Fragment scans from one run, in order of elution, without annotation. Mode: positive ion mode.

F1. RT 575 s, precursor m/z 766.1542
<p m="146.9822" h="2"/>
<p m="184.0739" h="20"/>
<p m="185.0762" h="4"/>
<p m="223.0593" h="2"/>
<p m="299.0617" h="4"/>
<p m="301.0586" h="3"/>
<p m="356.0612" h="2"/>
<p m="357.0711" h="3"/>
<p m="707.5011" h="3"/>
<p m="766.1551" h="100"/>

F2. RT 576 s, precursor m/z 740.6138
<p m="184.0729" h="33"/>
<p m="185.0729" h="5"/>
<p m="359.0273" h="4"/>
<p m="672.4880" h="5"/>
<p m="672.6254" h="100"/>
<p m="673.4178" h="4"/>
<p m="673.6329" h="48"/>
<p m="674.6323" h="13"/>
<p m="681.4834" h="4"/>
<p m="738.5678" h="4"/>

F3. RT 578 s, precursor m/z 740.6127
<p m="146.9825" h="3"/>
<p m="184.0734" h="31"/>
<p m="468.3062" h="3"/>
<p m="603.5302" h="5"/>
<p m="672.5047" h="6"/>
<p m="672.6244" h="100"/>
<p m="673.5079" h="3"/>
<p m="673.6287" h="42"/>
<p m="674.6327" h="14"/>
<p m="738.5606" h="3"/>

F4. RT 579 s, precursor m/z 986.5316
<p m="146.9783" h="31"/>
<p m="226.9520" h="18"/>
<p m="421.2277" h="13"/>
<p m="599.4454" h="10"/>
<p m="599.5093" h="21"/>
<p m="723.4904" h="24"/>
<p m="724.4863" h="13"/>
<p m="782.5693" h="100"/>
<p m="783.5714" h="42"/>
<p m="784.5790" h="10"/>

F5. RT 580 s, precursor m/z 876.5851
<p m="146.9809" h="44"/>
<p m="149.0233" h="85"/>
<p m="158.9642" h="52"/>
<p m="226.9538" h="65"/>
<p m="419.0205" h="25"/>
<p m="625.5040" h="24"/>
<p m="749.5107" h="29"/>
<p m="808.5762" h="30"/>
<p m="810.6012" h="24"/>
<p m="874.6677" h="100"/>

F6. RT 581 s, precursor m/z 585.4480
<p m="176.0648" h="5"/>
<p m="232.0592" h="5"/>
<p m="299.0499" h="4"/>
<p m="525.3935" h="5"/>
<p m="529.3419" h="5"/>
<p m="529.3815" h="9"/>
<p m="530.3687" h="7"/>
<p m="556.4926" h="8"/>
<p m="583.4018" h="5"/>
<p m="585.4412" h="100"/>

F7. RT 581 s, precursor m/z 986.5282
<p m="146.9820" h="35"/>
<p m="226.9447" h="13"/>
<p m="421.2182" h="13"/>
<p m="421.2396" h="13"/>
<p m="599.4952" h="27"/>
<p m="723.4870" h="38"/>
<p m="724.4880" h="13"/>
<p m="782.5589" h="100"/>
<p m="783.5685" h="82"/>
<p m="784.5616" h="23"/>

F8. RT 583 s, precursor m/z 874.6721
<p m="146.9805" h="49"/>
<p m="149.0219" h="52"/>
<p m="158.9626" h="57"/>
<p m="226.9522" h="66"/>
<p m="625.5104" h="30"/>
<p m="672.6202" h="29"/>
<p m="749.5058" h="18"/>
<p m="808.5124" h="18"/>
<p m="808.5742" h="35"/>
<p m="874.6741" h="100"/>

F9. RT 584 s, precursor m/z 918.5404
<p m="146.9822" h="53"/>
<p m="577.5306" h="13"/>
<p m="599.4975" h="26"/>
<p m="600.4982" h="17"/>
<p m="723.4951" h="44"/>
<p m="724.5029" h="23"/>
<p m="782.5643" h="100"/>
<p m="783.5734" h="37"/>
<p m="915.1664" h="21"/>
<p m="916.1774" h="24"/>

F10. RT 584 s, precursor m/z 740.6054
<p m="184.0748" h="41"/>
<p m="200.9568" h="6"/>
<p m="299.0631" h="5"/>
<p m="672.4586" h="4"/>
<p m="672.6238" h="100"/>
<p m="673.5302" h="8"/>
<p m="673.6265" h="60"/>
<p m="674.6223" h="10"/>
<p m="674.6510" h="14"/>
<p m="737.5964" h="5"/>

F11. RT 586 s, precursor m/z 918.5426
<p m="146.9828" h="24"/>
<p m="577.5255" h="10"/>
<p m="599.4993" h="25"/>
<p m="600.4905" h="12"/>
<p m="723.4941" h="34"/>
<p m="724.5023" h="12"/>
<p m="782.5697" h="100"/>
<p m="783.5695" h="39"/>
<p m="915.2021" h="10"/>
<p m="916.1806" h="18"/>

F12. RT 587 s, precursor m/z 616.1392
<p m="167.0575" h="2"/>
<p m="239.0930" h="2"/>
<p m="241.0916" h="3"/>
<p m="287.0061" h="2"/>
<p m="301.0584" h="3"/>
<p m="356.0679" h="3"/>
<p m="357.0668" h="5"/>
<p m="358.0645" h="4"/>
<p m="359.0641" h="2"/>
<p m="616.1393" h="100"/>

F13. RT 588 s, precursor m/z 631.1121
<p m="158.9616" h="9"/>
<p m="226.9405" h="8"/>
<p m="252.2662" h="12"/>
<p m="264.2664" h="100"/>
<p m="265.2680" h="13"/>
<p m="282.2741" h="24"/>
<p m="283.2745" h="6"/>
<p m="494.2740" h="21"/>
<p m="495.3005" h="7"/>
<p m="629.5413" h="12"/>

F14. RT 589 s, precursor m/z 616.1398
<p m="167.0558" h="2"/>
<p m="239.0970" h="3"/>
<p m="241.0940" h="3"/>
<p m="287.0053" h="4"/>
<p m="301.0575" h="3"/>
<p m="356.0692" h="3"/>
<p m="357.0674" h="6"/>
<p m="358.0681" h="5"/>
<p m="359.0663" h="3"/>
<p m="616.1396" h="100"/>

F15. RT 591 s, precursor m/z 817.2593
<p m="146.9822" h="8"/>
<p m="153.1383" h="43"/>
<p m="154.1398" h="4"/>
<p m="157.0820" h="5"/>
<p m="184.0733" h="19"/>
<p m="421.2295" h="8"/>
<p m="685.4429" h="27"/>
<p m="686.4505" h="5"/>
<p m="814.5128" h="5"/>
<p m="817.2596" h="100"/>

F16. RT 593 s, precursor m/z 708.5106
<p m="184.0710" h="16"/>
<p m="439.2017" h="15"/>
<p m="495.2647" h="100"/>
<p m="496.2681" h="44"/>
<p m="551.3231" h="97"/>
<p m="552.3264" h="34"/>
<p m="607.3913" h="85"/>
<p m="608.3925" h="29"/>
<p m="663.4485" h="60"/>
<p m="664.4364" h="17"/>

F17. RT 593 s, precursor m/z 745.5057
<p m="184.0739" h="100"/>
<p m="185.0723" h="11"/>
<p m="200.9512" h="8"/>
<p m="270.9804" h="9"/>
<p m="603.5308" h="6"/>
<p m="604.5486" h="6"/>
<p m="673.6302" h="14"/>
<p m="674.6330" h="12"/>
<p m="685.4376" h="21"/>
<p m="686.4438" h="20"/>

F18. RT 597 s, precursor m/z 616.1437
<p m="169.0546" h="14"/>
<p m="239.0869" h="11"/>
<p m="240.0945" h="14"/>
<p m="287.0096" h="14"/>
<p m="299.0605" h="15"/>
<p m="301.0576" h="22"/>
<p m="356.0713" h="19"/>
<p m="357.0699" h="28"/>
<p m="359.0657" h="15"/>
<p m="616.1379" h="100"/>

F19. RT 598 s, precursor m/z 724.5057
<p m="542.4902" h="2"/>
<p m="588.5308" h="18"/>
<p m="589.5356" h="8"/>
<p m="685.4341" h="100"/>
<p m="686.4383" h="32"/>
<p m="687.4496" h="5"/>

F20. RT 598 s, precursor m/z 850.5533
<p m="146.9819" h="84"/>
<p m="577.5181" h="35"/>
<p m="599.4968" h="59"/>
<p m="600.5008" h="18"/>
<p m="723.4916" h="70"/>
<p m="724.4973" h="22"/>
<p m="782.4623" h="12"/>
<p m="782.5682" h="100"/>
<p m="783.5753" h="42"/>
<p m="784.5765" h="15"/>

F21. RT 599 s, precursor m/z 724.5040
<p m="542.4873" h="5"/>
<p m="588.5344" h="19"/>
<p m="589.5364" h="7"/>
<p m="666.4866" h="3"/>
<p m="685.4344" h="100"/>
<p m="686.4381" h="34"/>
<p m="687.4415" h="5"/>

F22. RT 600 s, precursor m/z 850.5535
<p m="146.9810" h="90"/>
<p m="216.9241" h="9"/>
<p m="577.5160" h="23"/>
<p m="578.5059" h="9"/>
<p m="599.4976" h="50"/>
<p m="600.4974" h="16"/>
<p m="723.4836" h="46"/>
<p m="724.4846" h="20"/>
<p m="782.5657" h="100"/>
<p m="783.5659" h="50"/>

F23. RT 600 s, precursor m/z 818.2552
<p m="146.9811" h="31"/>
<p m="158.9610" h="22"/>
<p m="164.0131" h="15"/>
<p m="184.0731" h="53"/>
<p m="355.0707" h="17"/>
<p m="356.0721" h="20"/>
<p m="359.0264" h="24"/>
<p m="421.2260" h="38"/>
<p m="596.1703" h="19"/>
<p m="818.2566" h="100"/>

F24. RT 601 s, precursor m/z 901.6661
<p m="146.9741" h="14"/>
<p m="216.9249" h="14"/>
<p m="226.9540" h="13"/>
<p m="649.5120" h="46"/>
<p m="773.5174" h="16"/>
<p m="782.5461" h="17"/>
<p m="832.5902" h="31"/>
<p m="833.5588" h="15"/>
<p m="833.5970" h="13"/>
<p m="901.6648" h="100"/>

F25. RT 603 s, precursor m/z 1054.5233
<p m="146.9809" h="24"/>
<p m="226.9495" h="16"/>
<p m="577.5179" h="18"/>
<p m="599.4979" h="15"/>
<p m="723.4658" h="16"/>
<p m="723.5009" h="17"/>
<p m="724.4966" h="21"/>
<p m="782.5684" h="100"/>
<p m="783.5669" h="60"/>
<p m="784.5681" h="17"/>

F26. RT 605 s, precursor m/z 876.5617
<p m="146.9812" h="100"/>
<p m="226.9477" h="33"/>
<p m="603.5073" h="20"/>
<p m="625.5106" h="20"/>
<p m="749.5106" h="39"/>
<p m="750.4961" h="17"/>
<p m="751.5113" h="14"/>
<p m="808.5814" h="55"/>
<p m="809.5826" h="19"/>
<p m="810.5867" h="22"/>

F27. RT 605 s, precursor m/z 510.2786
<p m="104.1108" h="5"/>
<p m="149.1325" h="4"/>
<p m="256.2503" h="7"/>
<p m="321.2348" h="5"/>
<p m="373.2381" h="5"/>
<p m="492.2668" h="10"/>
<p m="507.3271" h="10"/>
<p m="508.3803" h="4"/>
<p m="508.5768" h="5"/>
<p m="510.2768" h="100"/>

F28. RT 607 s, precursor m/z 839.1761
<p m="146.9812" h="7"/>
<p m="223.0652" h="3"/>
<p m="226.9514" h="5"/>
<p m="299.0670" h="3"/>
<p m="355.0721" h="5"/>
<p m="356.0701" h="4"/>
<p m="357.0672" h="5"/>
<p m="599.5034" h="3"/>
<p m="782.5682" h="7"/>
<p m="839.1789" h="100"/>

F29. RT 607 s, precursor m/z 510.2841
<p m="135.0036" h="4"/>
<p m="256.2630" h="9"/>
<p m="283.2714" h="6"/>
<p m="510.2786" h="100"/>

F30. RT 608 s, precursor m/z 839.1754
<p m="146.9817" h="7"/>
<p m="184.0756" h="4"/>
<p m="226.9554" h="5"/>
<p m="299.0543" h="4"/>
<p m="355.0705" h="7"/>
<p m="356.0630" h="4"/>
<p m="357.0626" h="4"/>
<p m="723.5063" h="4"/>
<p m="782.5656" h="7"/>
<p m="839.1766" h="100"/>

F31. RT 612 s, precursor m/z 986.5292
<p m="146.9830" h="27"/>
<p m="599.4984" h="23"/>
<p m="600.4948" h="7"/>
<p m="723.4921" h="32"/>
<p m="724.4990" h="16"/>
<p m="782.3847" h="7"/>
<p m="782.5634" h="100"/>
<p m="783.5705" h="44"/>
<p m="784.5862" h="14"/>
<p m="850.5366" h="7"/>

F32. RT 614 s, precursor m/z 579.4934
<p m="158.9538" h="6"/>
<p m="264.2421" h="5"/>
<p m="264.2715" h="16"/>
<p m="278.2865" h="23"/>
<p m="279.2935" h="6"/>
<p m="301.1407" h="19"/>
<p m="510.2807" h="37"/>
<p m="511.2805" h="16"/>
<p m="544.5387" h="5"/>
<p m="579.4894" h="100"/>

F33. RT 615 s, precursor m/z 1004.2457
<p m="146.9838" h="8"/>
<p m="355.0697" h="7"/>
<p m="356.0681" h="5"/>
<p m="357.0622" h="5"/>
<p m="371.0992" h="6"/>
<p m="782.5534" h="7"/>
<p m="783.5642" h="3"/>
<p m="798.5324" h="4"/>
<p m="799.5403" h="4"/>
<p m="1004.2460" h="100"/>

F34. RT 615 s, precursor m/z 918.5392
<p m="146.9803" h="47"/>
<p m="577.5076" h="17"/>
<p m="599.4994" h="39"/>
<p m="600.5085" h="8"/>
<p m="723.4921" h="38"/>
<p m="724.4980" h="14"/>
<p m="782.4207" h="8"/>
<p m="782.5652" h="100"/>
<p m="783.5655" h="53"/>
<p m="784.5641" h="14"/>

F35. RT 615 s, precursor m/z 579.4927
<p m="238.2526" h="4"/>
<p m="264.2637" h="8"/>
<p m="278.2513" h="7"/>
<p m="278.2821" h="9"/>
<p m="279.2858" h="4"/>
<p m="282.2757" h="4"/>
<p m="301.1354" h="24"/>
<p m="510.2806" h="32"/>
<p m="511.2874" h="7"/>
<p m="579.4908" h="100"/>

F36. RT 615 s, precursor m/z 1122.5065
<p m="140.0620" h="8"/>
<p m="226.9587" h="10"/>
<p m="723.4860" h="14"/>
<p m="724.4901" h="9"/>
<p m="780.5559" h="16"/>
<p m="782.5630" h="100"/>
<p m="783.4808" h="9"/>
<p m="783.5680" h="44"/>
<p m="808.5740" h="11"/>
<p m="850.5624" h="9"/>

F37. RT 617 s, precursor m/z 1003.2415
<p m="299.0633" h="4"/>
<p m="355.0676" h="9"/>
<p m="356.0625" h="4"/>
<p m="357.0720" h="4"/>
<p m="359.0244" h="4"/>
<p m="371.0912" h="5"/>
<p m="430.0849" h="3"/>
<p m="782.5679" h="4"/>
<p m="798.5463" h="3"/>
<p m="1003.2427" h="100"/>

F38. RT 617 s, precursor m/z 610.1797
<p m="167.0545" h="46"/>
<p m="239.0955" h="86"/>
<p m="240.0918" h="21"/>
<p m="285.0109" h="56"/>
<p m="299.0587" h="71"/>
<p m="300.0596" h="28"/>
<p m="303.0210" h="24"/>
<p m="355.0678" h="100"/>
<p m="356.0701" h="43"/>
<p m="418.9955" h="21"/>

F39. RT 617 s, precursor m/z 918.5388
<p m="146.9801" h="64"/>
<p m="577.5233" h="19"/>
<p m="578.5187" h="12"/>
<p m="599.4600" h="24"/>
<p m="599.4977" h="36"/>
<p m="600.4988" h="19"/>
<p m="723.4917" h="43"/>
<p m="724.4949" h="23"/>
<p m="782.5604" h="100"/>
<p m="783.5632" h="43"/>

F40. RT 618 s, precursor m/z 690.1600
<p m="167.0535" h="3"/>
<p m="225.0403" h="2"/>
<p m="239.0968" h="3"/>
<p m="357.0610" h="3"/>
<p m="359.0286" h="3"/>
<p m="360.0280" h="3"/>
<p m="361.0259" h="6"/>
<p m="362.0240" h="4"/>
<p m="431.0843" h="2"/>
<p m="690.1593" h="100"/>

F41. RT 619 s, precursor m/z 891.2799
<p m="146.9833" h="18"/>
<p m="158.9623" h="13"/>
<p m="226.9540" h="24"/>
<p m="573.4727" h="7"/>
<p m="697.4673" h="9"/>
<p m="756.5353" h="5"/>
<p m="782.5617" h="9"/>
<p m="823.6581" h="5"/>
<p m="824.5528" h="6"/>
<p m="891.2755" h="100"/>

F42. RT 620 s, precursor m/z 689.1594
<p m="167.0564" h="4"/>
<p m="225.0445" h="3"/>
<p m="239.0948" h="6"/>
<p m="355.0699" h="3"/>
<p m="357.0698" h="4"/>
<p m="359.0276" h="7"/>
<p m="360.0280" h="6"/>
<p m="361.0260" h="7"/>
<p m="431.0870" h="4"/>
<p m="689.1593" h="100"/>

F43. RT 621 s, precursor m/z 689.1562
<p m="167.0551" h="6"/>
<p m="225.0417" h="5"/>
<p m="239.0934" h="6"/>
<p m="241.0902" h="3"/>
<p m="357.0628" h="5"/>
<p m="359.0254" h="9"/>
<p m="360.0269" h="6"/>
<p m="361.0242" h="11"/>
<p m="431.0831" h="5"/>
<p m="689.1560" h="100"/>

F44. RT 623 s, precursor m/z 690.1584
<p m="167.0540" h="5"/>
<p m="225.0456" h="4"/>
<p m="239.0955" h="3"/>
<p m="240.0934" h="3"/>
<p m="241.0934" h="3"/>
<p m="359.0304" h="6"/>
<p m="360.0251" h="5"/>
<p m="361.0260" h="7"/>
<p m="362.0245" h="5"/>
<p m="690.1600" h="100"/>

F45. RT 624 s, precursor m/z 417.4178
<p m="120.9685" h="6"/>
<p m="141.0874" h="9"/>
<p m="146.9831" h="12"/>
<p m="221.0568" h="25"/>
<p m="232.1416" h="7"/>
<p m="235.2086" h="7"/>
<p m="263.2472" h="12"/>
<p m="321.1335" h="12"/>
<p m="415.2216" h="7"/>
<p m="417.4200" h="100"/>

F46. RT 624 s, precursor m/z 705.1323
<p m="158.9689" h="12"/>
<p m="184.0733" h="100"/>
<p m="185.0851" h="8"/>
<p m="226.9505" h="79"/>
<p m="301.1275" h="8"/>
<p m="362.9336" h="14"/>
<p m="430.8939" h="9"/>
<p m="510.3035" h="6"/>
<p m="511.2788" h="7"/>
<p m="705.1396" h="12"/>

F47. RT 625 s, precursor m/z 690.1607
<p m="167.0565" h="7"/>
<p m="239.0945" h="10"/>
<p m="357.0671" h="8"/>
<p m="358.0652" h="6"/>
<p m="359.0336" h="9"/>
<p m="360.0267" h="6"/>
<p m="361.0293" h="14"/>
<p m="362.0326" h="8"/>
<p m="431.0799" h="7"/>
<p m="690.1585" h="100"/>

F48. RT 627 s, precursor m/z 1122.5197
<p m="146.9812" h="11"/>
<p m="226.9543" h="14"/>
<p m="599.4959" h="11"/>
<p m="723.4752" h="22"/>
<p m="782.5656" h="100"/>
<p m="783.5714" h="48"/>
<p m="784.5800" h="19"/>
<p m="808.5784" h="9"/>
<p m="850.5554" h="21"/>
<p m="918.5724" h="8"/>

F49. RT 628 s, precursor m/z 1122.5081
<p m="146.9834" h="11"/>
<p m="226.9450" h="11"/>
<p m="510.2704" h="7"/>
<p m="723.4948" h="11"/>
<p m="725.5070" h="7"/>
<p m="782.4584" h="8"/>
<p m="782.5630" h="100"/>
<p m="783.5734" h="33"/>
<p m="784.5682" h="15"/>
<p m="850.5531" h="19"/>

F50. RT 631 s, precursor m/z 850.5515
<p m="146.9809" h="100"/>
<p m="510.2658" h="9"/>
<p m="577.5172" h="28"/>
<p m="599.4961" h="53"/>
<p m="600.4954" h="22"/>
<p m="723.4966" h="43"/>
<p m="724.4995" h="27"/>
<p m="782.5607" h="90"/>
<p m="783.5665" h="45"/>
<p m="784.5721" h="17"/>

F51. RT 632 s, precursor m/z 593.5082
<p m="195.0713" h="3"/>
<p m="256.8913" h="3"/>
<p m="264.9771" h="4"/>
<p m="315.2163" h="4"/>
<p m="591.4827" h="5"/>
<p m="591.5733" h="4"/>
<p m="593.5093" h="100"/>

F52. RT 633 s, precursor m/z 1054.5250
<p m="146.9819" h="17"/>
<p m="226.9562" h="27"/>
<p m="599.5049" h="14"/>
<p m="723.4677" h="22"/>
<p m="724.4965" h="17"/>
<p m="780.5607" h="12"/>
<p m="782.5640" h="100"/>
<p m="783.5684" h="46"/>
<p m="784.5714" h="18"/>
<p m="850.5599" h="11"/>

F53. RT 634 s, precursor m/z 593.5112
<p m="135.0078" h="6"/>
<p m="264.2631" h="10"/>
<p m="317.1143" h="5"/>
<p m="407.2071" h="5"/>
<p m="593.5031" h="100"/>

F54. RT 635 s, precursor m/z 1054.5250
<p m="146.9809" h="17"/>
<p m="226.9556" h="18"/>
<p m="599.5076" h="10"/>
<p m="723.4922" h="20"/>
<p m="724.4485" h="8"/>
<p m="724.5033" h="8"/>
<p m="782.5658" h="100"/>
<p m="783.5750" h="40"/>
<p m="784.5670" h="13"/>
<p m="850.5626" h="10"/>

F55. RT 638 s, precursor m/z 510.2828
<p m="119.9999" h="4"/>
<p m="158.9717" h="4"/>
<p m="228.2306" h="5"/>
<p m="256.2417" h="5"/>
<p m="256.2725" h="5"/>
<p m="272.2732" h="4"/>
<p m="283.2498" h="5"/>
<p m="331.2142" h="4"/>
<p m="508.2716" h="4"/>
<p m="510.2854" h="100"/>

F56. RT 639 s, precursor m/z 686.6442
<p m="167.0581" h="27"/>
<p m="225.0459" h="14"/>
<p m="239.0966" h="43"/>
<p m="355.0735" h="18"/>
<p m="356.0750" h="14"/>
<p m="359.0274" h="44"/>
<p m="361.0286" h="17"/>
<p m="616.5650" h="37"/>
<p m="617.5550" h="21"/>
<p m="686.6403" h="100"/>

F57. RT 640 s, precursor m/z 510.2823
<p m="133.9596" h="4"/>
<p m="172.9830" h="6"/>
<p m="256.2544" h="4"/>
<p m="283.2656" h="6"/>
<p m="301.1485" h="5"/>
<p m="492.4504" h="5"/>
<p m="507.3228" h="4"/>
<p m="510.2821" h="100"/>

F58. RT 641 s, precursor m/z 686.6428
<p m="167.0575" h="27"/>
<p m="225.0458" h="16"/>
<p m="239.0939" h="31"/>
<p m="299.0666" h="20"/>
<p m="359.0274" h="36"/>
<p m="360.0262" h="15"/>
<p m="429.0884" h="26"/>
<p m="616.5076" h="17"/>
<p m="616.5535" h="33"/>
<p m="686.6459" h="100"/>

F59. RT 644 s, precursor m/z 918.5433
<p m="146.9825" h="45"/>
<p m="599.5007" h="44"/>
<p m="723.4480" h="22"/>
<p m="723.4976" h="38"/>
<p m="782.5648" h="100"/>
<p m="783.5746" h="50"/>
<p m="784.5753" h="22"/>
<p m="914.1929" h="33"/>
<p m="915.1945" h="67"/>
<p m="916.1936" h="56"/>

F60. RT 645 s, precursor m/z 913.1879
<p m="226.9500" h="12"/>
<p m="299.0623" h="10"/>
<p m="300.0595" h="7"/>
<p m="355.0702" h="17"/>
<p m="356.0637" h="11"/>
<p m="359.0283" h="8"/>
<p m="371.0983" h="7"/>
<p m="723.4872" h="6"/>
<p m="782.5479" h="7"/>
<p m="913.1898" h="100"/>

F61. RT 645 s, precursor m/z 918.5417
<p m="146.9806" h="61"/>
<p m="599.4982" h="32"/>
<p m="600.4921" h="18"/>
<p m="723.4913" h="36"/>
<p m="724.4889" h="20"/>
<p m="782.5688" h="100"/>
<p m="783.5587" h="42"/>
<p m="914.1968" h="35"/>
<p m="915.1902" h="92"/>
<p m="916.1885" h="68"/>

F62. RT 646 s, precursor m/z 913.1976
<p m="146.9821" h="11"/>
<p m="226.9539" h="11"/>
<p m="299.0588" h="8"/>
<p m="355.0475" h="5"/>
<p m="355.0720" h="11"/>
<p m="356.0787" h="7"/>
<p m="357.0672" h="10"/>
<p m="723.5090" h="5"/>
<p m="782.5580" h="13"/>
<p m="913.1982" h="100"/>

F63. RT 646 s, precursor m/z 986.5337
<p m="146.9804" h="23"/>
<p m="158.9630" h="7"/>
<p m="599.5012" h="15"/>
<p m="600.5045" h="9"/>
<p m="723.4978" h="30"/>
<p m="724.4976" h="10"/>
<p m="725.4942" h="6"/>
<p m="782.5690" h="100"/>
<p m="783.5683" h="43"/>
<p m="784.5743" h="10"/>

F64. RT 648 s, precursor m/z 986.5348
<p m="146.9688" h="15"/>
<p m="146.9865" h="25"/>
<p m="577.5247" h="12"/>
<p m="599.5009" h="25"/>
<p m="646.2504" h="10"/>
<p m="723.4995" h="38"/>
<p m="724.5086" h="17"/>
<p m="782.5680" h="100"/>
<p m="783.5684" h="45"/>
<p m="784.5768" h="16"/>

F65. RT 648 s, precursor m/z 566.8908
<p m="158.9670" h="70"/>
<p m="186.0926" h="8"/>
<p m="186.9836" h="8"/>
<p m="226.9523" h="100"/>
<p m="283.2524" h="7"/>
<p m="284.2910" h="6"/>
<p m="315.9317" h="6"/>
<p m="331.1769" h="6"/>
<p m="421.3233" h="6"/>
<p m="510.2861" h="9"/>

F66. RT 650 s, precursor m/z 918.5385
<p m="146.9819" h="54"/>
<p m="577.5093" h="18"/>
<p m="599.4973" h="43"/>
<p m="600.5003" h="12"/>
<p m="723.4926" h="45"/>
<p m="724.4955" h="13"/>
<p m="782.5683" h="100"/>
<p m="783.5696" h="41"/>
<p m="784.5691" h="14"/>
<p m="915.1804" h="12"/>

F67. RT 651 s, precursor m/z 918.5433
<p m="146.9820" h="70"/>
<p m="577.5135" h="12"/>
<p m="599.5035" h="42"/>
<p m="600.5007" h="12"/>
<p m="723.4927" h="37"/>
<p m="724.5035" h="18"/>
<p m="780.5460" h="10"/>
<p m="782.5638" h="100"/>
<p m="783.5667" h="42"/>
<p m="784.5681" h="11"/>

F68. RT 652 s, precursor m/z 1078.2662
<p m="226.9476" h="8"/>
<p m="355.0633" h="13"/>
<p m="357.0618" h="7"/>
<p m="371.0926" h="6"/>
<p m="372.1049" h="5"/>
<p m="783.5755" h="5"/>
<p m="808.5814" h="15"/>
<p m="809.5830" h="7"/>
<p m="810.6027" h="9"/>
<p m="1078.2686" h="100"/>

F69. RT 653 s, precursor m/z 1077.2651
<p m="300.0670" h="7"/>
<p m="355.0701" h="27"/>
<p m="356.0640" h="14"/>
<p m="357.0643" h="10"/>
<p m="359.0255" h="12"/>
<p m="371.1009" h="9"/>
<p m="373.0913" h="10"/>
<p m="808.5807" h="14"/>
<p m="809.5878" h="7"/>
<p m="1077.2689" h="100"/>

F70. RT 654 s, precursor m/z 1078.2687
<p m="146.9855" h="9"/>
<p m="226.9523" h="8"/>
<p m="299.0570" h="11"/>
<p m="355.0721" h="19"/>
<p m="356.0667" h="12"/>
<p m="357.0651" h="12"/>
<p m="782.5594" h="9"/>
<p m="808.5790" h="21"/>
<p m="809.5851" h="12"/>
<p m="1078.2668" h="100"/>

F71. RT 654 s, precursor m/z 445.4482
<p m="176.0614" h="4"/>
<p m="262.2451" h="3"/>
<p m="263.2417" h="2"/>
<p m="264.2272" h="2"/>
<p m="277.2597" h="11"/>
<p m="278.2728" h="3"/>
<p m="291.2722" h="5"/>
<p m="443.3241" h="2"/>
<p m="443.4222" h="3"/>
<p m="445.4493" h="100"/>

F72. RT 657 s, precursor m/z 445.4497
<p m="158.9698" h="3"/>
<p m="175.0401" h="4"/>
<p m="176.0672" h="7"/>
<p m="234.2143" h="3"/>
<p m="260.2458" h="3"/>
<p m="262.2375" h="5"/>
<p m="277.2592" h="11"/>
<p m="290.2737" h="3"/>
<p m="291.2746" h="7"/>
<p m="445.4536" h="100"/>

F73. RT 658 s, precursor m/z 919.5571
<p m="146.9817" h="52"/>
<p m="510.2841" h="14"/>
<p m="577.5246" h="17"/>
<p m="599.4992" h="41"/>
<p m="600.5161" h="14"/>
<p m="723.4987" h="50"/>
<p m="724.5040" h="19"/>
<p m="782.5703" h="100"/>
<p m="783.5690" h="48"/>
<p m="784.5827" h="15"/>

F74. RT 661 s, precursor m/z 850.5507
<p m="146.9815" h="100"/>
<p m="510.2831" h="15"/>
<p m="577.5178" h="18"/>
<p m="599.4973" h="50"/>
<p m="600.5077" h="19"/>
<p m="723.4946" h="45"/>
<p m="724.4972" h="25"/>
<p m="782.5689" h="99"/>
<p m="783.5767" h="41"/>
<p m="784.5717" h="12"/>

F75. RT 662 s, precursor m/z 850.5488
<p m="146.9827" h="74"/>
<p m="510.2801" h="12"/>
<p m="577.5135" h="22"/>
<p m="599.5001" h="43"/>
<p m="600.5023" h="14"/>
<p m="723.4930" h="53"/>
<p m="724.4958" h="23"/>
<p m="782.5692" h="100"/>
<p m="783.5704" h="43"/>
<p m="784.5831" h="10"/>

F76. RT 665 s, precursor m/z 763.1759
<p m="167.0555" h="10"/>
<p m="184.0729" h="66"/>
<p m="225.0441" h="7"/>
<p m="239.0935" h="8"/>
<p m="299.0594" h="14"/>
<p m="300.0621" h="9"/>
<p m="301.0574" h="8"/>
<p m="359.0275" h="8"/>
<p m="361.0242" h="6"/>
<p m="763.1758" h="100"/>

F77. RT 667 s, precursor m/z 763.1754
<p m="167.0551" h="7"/>
<p m="184.0722" h="53"/>
<p m="239.0935" h="7"/>
<p m="299.0580" h="12"/>
<p m="300.0565" h="7"/>
<p m="301.0579" h="10"/>
<p m="359.0242" h="6"/>
<p m="360.0251" h="4"/>
<p m="361.0241" h="5"/>
<p m="763.1741" h="100"/>

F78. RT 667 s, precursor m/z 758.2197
<p m="167.0553" h="45"/>
<p m="184.0729" h="86"/>
<p m="225.0410" h="24"/>
<p m="239.0944" h="43"/>
<p m="299.0593" h="100"/>
<p m="300.0598" h="24"/>
<p m="355.0662" h="24"/>
<p m="359.0261" h="58"/>
<p m="360.0250" h="17"/>
<p m="415.0351" h="23"/>

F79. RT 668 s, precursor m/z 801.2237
<p m="167.0541" h="44"/>
<p m="184.0740" h="17"/>
<p m="239.0946" h="37"/>
<p m="299.0596" h="100"/>
<p m="300.0625" h="18"/>
<p m="301.0527" h="18"/>
<p m="355.0659" h="23"/>
<p m="359.0285" h="63"/>
<p m="415.0356" h="18"/>
<p m="429.0826" h="22"/>

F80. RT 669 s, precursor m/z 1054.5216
<p m="146.9811" h="14"/>
<p m="226.9512" h="9"/>
<p m="599.4973" h="7"/>
<p m="646.2637" h="7"/>
<p m="723.4625" h="16"/>
<p m="723.5035" h="22"/>
<p m="780.5510" h="12"/>
<p m="782.5650" h="100"/>
<p m="783.5718" h="37"/>
<p m="784.5760" h="7"/>

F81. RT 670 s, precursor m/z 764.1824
<p m="167.0559" h="9"/>
<p m="184.0735" h="88"/>
<p m="185.0749" h="8"/>
<p m="239.0946" h="6"/>
<p m="299.0621" h="14"/>
<p m="300.0626" h="7"/>
<p m="301.0616" h="9"/>
<p m="359.0274" h="5"/>
<p m="361.0273" h="6"/>
<p m="764.1801" h="100"/>

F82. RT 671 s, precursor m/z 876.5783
<p m="146.9832" h="100"/>
<p m="603.5458" h="21"/>
<p m="625.4670" h="21"/>
<p m="625.5157" h="37"/>
<p m="626.4938" h="18"/>
<p m="749.5104" h="47"/>
<p m="750.5178" h="25"/>
<p m="808.5830" h="76"/>
<p m="809.5882" h="51"/>
<p m="810.5898" h="19"/>

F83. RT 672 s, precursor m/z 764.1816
<p m="167.0554" h="10"/>
<p m="184.0728" h="100"/>
<p m="185.0780" h="13"/>
<p m="225.0442" h="6"/>
<p m="239.0950" h="6"/>
<p m="299.0608" h="11"/>
<p m="300.0618" h="8"/>
<p m="301.0609" h="8"/>
<p m="361.0217" h="7"/>
<p m="764.1793" h="73"/>

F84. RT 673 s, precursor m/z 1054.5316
<p m="146.9827" h="11"/>
<p m="421.2331" h="8"/>
<p m="599.5027" h="20"/>
<p m="723.4964" h="18"/>
<p m="724.4449" h="10"/>
<p m="724.5007" h="15"/>
<p m="782.4542" h="15"/>
<p m="782.5711" h="100"/>
<p m="783.5627" h="45"/>
<p m="784.5652" h="16"/>

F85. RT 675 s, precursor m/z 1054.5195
<p m="599.5123" h="12"/>
<p m="723.4929" h="25"/>
<p m="724.4935" h="12"/>
<p m="780.5639" h="9"/>
<p m="782.4534" h="15"/>
<p m="782.5733" h="100"/>
<p m="783.4825" h="11"/>
<p m="783.5738" h="41"/>
<p m="784.5809" h="22"/>
<p m="850.5292" h="8"/>

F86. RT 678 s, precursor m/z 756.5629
<p m="146.9808" h="10"/>
<p m="167.0554" h="9"/>
<p m="184.0734" h="100"/>
<p m="225.0498" h="4"/>
<p m="239.0960" h="10"/>
<p m="299.0594" h="15"/>
<p m="300.0624" h="6"/>
<p m="355.0678" h="5"/>
<p m="359.0248" h="9"/>
<p m="415.0316" h="9"/>

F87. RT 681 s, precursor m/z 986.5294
<p m="146.9807" h="36"/>
<p m="577.5102" h="15"/>
<p m="599.4925" h="24"/>
<p m="646.2280" h="9"/>
<p m="723.4984" h="35"/>
<p m="724.5134" h="14"/>
<p m="782.5662" h="100"/>
<p m="783.4986" h="13"/>
<p m="783.5695" h="56"/>
<p m="784.5759" h="12"/>

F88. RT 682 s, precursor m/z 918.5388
<p m="146.9809" h="57"/>
<p m="226.9525" h="12"/>
<p m="577.5144" h="13"/>
<p m="599.4947" h="34"/>
<p m="600.4941" h="12"/>
<p m="723.4880" h="35"/>
<p m="724.4793" h="17"/>
<p m="782.5660" h="100"/>
<p m="783.5676" h="54"/>
<p m="784.5508" h="9"/>

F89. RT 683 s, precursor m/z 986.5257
<p m="146.9833" h="24"/>
<p m="577.5032" h="12"/>
<p m="578.4879" h="10"/>
<p m="599.5003" h="19"/>
<p m="723.4988" h="38"/>
<p m="724.5204" h="9"/>
<p m="780.5465" h="10"/>
<p m="782.5652" h="100"/>
<p m="783.5749" h="44"/>
<p m="784.5726" h="15"/>

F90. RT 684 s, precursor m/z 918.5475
<p m="146.9811" h="46"/>
<p m="226.9541" h="13"/>
<p m="577.5184" h="17"/>
<p m="599.4976" h="29"/>
<p m="600.4954" h="17"/>
<p m="723.4948" h="51"/>
<p m="724.5053" h="21"/>
<p m="782.5688" h="100"/>
<p m="783.5657" h="39"/>
<p m="784.5833" h="11"/>

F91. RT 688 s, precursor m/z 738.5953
<p m="184.0722" h="8"/>
<p m="670.4232" h="4"/>
<p m="670.4769" h="5"/>
<p m="670.6118" h="100"/>
<p m="671.5239" h="5"/>
<p m="671.6117" h="40"/>
<p m="672.6190" h="13"/>

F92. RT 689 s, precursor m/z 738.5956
<p m="184.0707" h="9"/>
<p m="670.6080" h="100"/>
<p m="671.5104" h="7"/>
<p m="671.6063" h="57"/>
<p m="672.6127" h="13"/>

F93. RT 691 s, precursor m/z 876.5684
<p m="146.9818" h="77"/>
<p m="158.9608" h="76"/>
<p m="226.9498" h="100"/>
<p m="625.5133" h="43"/>
<p m="670.6137" h="44"/>
<p m="749.4999" h="29"/>
<p m="750.4946" h="24"/>
<p m="808.5302" h="24"/>
<p m="808.5836" h="88"/>
<p m="809.5845" h="35"/>

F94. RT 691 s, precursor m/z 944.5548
<p m="146.9792" h="24"/>
<p m="158.9652" h="30"/>
<p m="226.9491" h="100"/>
<p m="294.9361" h="12"/>
<p m="625.5128" h="14"/>
<p m="670.6197" h="12"/>
<p m="671.6293" h="11"/>
<p m="749.5003" h="13"/>
<p m="808.5813" h="23"/>
<p m="809.5900" h="17"/>

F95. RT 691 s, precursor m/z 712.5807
<p m="421.2307" h="2"/>
<p m="510.2861" h="12"/>
<p m="511.2849" h="4"/>
<p m="644.4295" h="6"/>
<p m="644.5917" h="100"/>
<p m="645.4429" h="2"/>
<p m="645.5948" h="41"/>
<p m="646.2505" h="4"/>
<p m="646.5791" h="15"/>
<p m="709.1618" h="2"/>

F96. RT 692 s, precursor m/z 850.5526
<p m="146.9797" h="97"/>
<p m="158.9642" h="43"/>
<p m="226.9495" h="35"/>
<p m="577.5107" h="24"/>
<p m="599.4952" h="50"/>
<p m="600.5073" h="22"/>
<p m="723.4877" h="59"/>
<p m="724.4963" h="22"/>
<p m="782.5589" h="100"/>
<p m="783.5576" h="34"/>

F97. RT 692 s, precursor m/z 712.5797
<p m="510.2326" h="4"/>
<p m="510.2812" h="9"/>
<p m="644.3549" h="2"/>
<p m="644.4446" h="5"/>
<p m="644.5932" h="100"/>
<p m="645.5905" h="38"/>
<p m="646.2493" h="2"/>
<p m="646.5923" h="11"/>

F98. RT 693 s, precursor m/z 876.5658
<p m="146.9824" h="69"/>
<p m="158.9641" h="74"/>
<p m="226.9504" h="100"/>
<p m="625.5093" h="50"/>
<p m="670.5990" h="29"/>
<p m="749.5070" h="44"/>
<p m="750.5070" h="32"/>
<p m="808.5815" h="86"/>
<p m="809.5303" h="22"/>
<p m="809.5735" h="41"/>

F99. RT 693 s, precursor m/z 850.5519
<p m="146.9811" h="100"/>
<p m="158.9629" h="36"/>
<p m="226.9519" h="27"/>
<p m="577.5172" h="18"/>
<p m="599.4972" h="49"/>
<p m="644.6011" h="19"/>
<p m="723.4968" h="43"/>
<p m="724.4919" h="21"/>
<p m="782.5663" h="88"/>
<p m="783.5678" h="27"/>

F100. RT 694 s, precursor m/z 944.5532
<p m="146.9836" h="31"/>
<p m="158.9650" h="24"/>
<p m="226.9504" h="100"/>
<p m="294.9299" h="19"/>
<p m="625.5152" h="21"/>
<p m="670.6067" h="18"/>
<p m="749.5145" h="22"/>
<p m="750.4988" h="13"/>
<p m="808.5822" h="60"/>
<p m="809.5825" h="21"/>

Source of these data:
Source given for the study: animalia
MS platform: maXis
Preparation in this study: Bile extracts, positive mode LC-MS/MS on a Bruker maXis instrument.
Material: bile
Method: positive mode LC-MS/MS, maXis
Title: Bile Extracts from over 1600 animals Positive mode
